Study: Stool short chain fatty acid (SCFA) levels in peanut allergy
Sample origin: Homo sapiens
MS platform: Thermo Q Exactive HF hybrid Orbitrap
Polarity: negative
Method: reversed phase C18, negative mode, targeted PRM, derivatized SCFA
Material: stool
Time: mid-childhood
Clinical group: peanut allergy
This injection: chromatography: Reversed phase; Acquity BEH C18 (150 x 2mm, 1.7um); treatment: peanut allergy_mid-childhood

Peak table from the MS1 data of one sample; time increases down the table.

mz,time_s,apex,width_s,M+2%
179.9807,435,7.2e3,61,-
196.9436,435,7.2e3,64,-
207.9844,435,7.1e3,5,-
187.8606,435,6.3e3,14,-
237.9077,435,6.0e3,43,-
243.0113,435,5.9e3,7,-
392.8701,435,5.1e3,12,-
177.9518,435,5.0e3,9,-
168.9055,435,8.2e3,2,-
180.8130,435,7.7e3,4,-
171.0195,435,6.7e3,3,-
379.0763,435,5.9e3,21,-
249.9423,435,5.2e3,3,-
289.8907,435,4.9e3,7,-
429.8604,436,1.0e4,20,-
239.0150,436,6.6e3,27,-
323.9098,436,5.3e3,2,-
323.9387,436,5.9e3,40,-
362.9416,436,5.8e3,41,-
318.9527,436,5.0e3,9,-
237.9248,436,9.6e3,11,-
152.9247,436,5.7e3,18,-
376.9045,436,5.5e3,20,-
174.9142,437,2.2e4,3,-
172.8674,437,1.5e4,61,-
266.9104,437,5.3e3,5,-
235.8616,437,1.6e4,4,-
191.1074,437,1.1e4,66,-
339.9123,437,8.9e3,5,-
207.8776,437,7.2e3,5,-
315.8644,437,6.0e3,27,-
284.9548,437,5.2e3,5,-
224.9135,437,1.2e4,9,-
239.1231,437,5.7e3,10,-
392.7814,437,5.2e3,17,-
196.0248,438,5.3e3,5,-
411.8555,438,5.2e3,7,-
352.1713,438,1.7e4,3,-
182.0646,438,1.7e4,3,-
197.9228,438,7.0e3,61,-
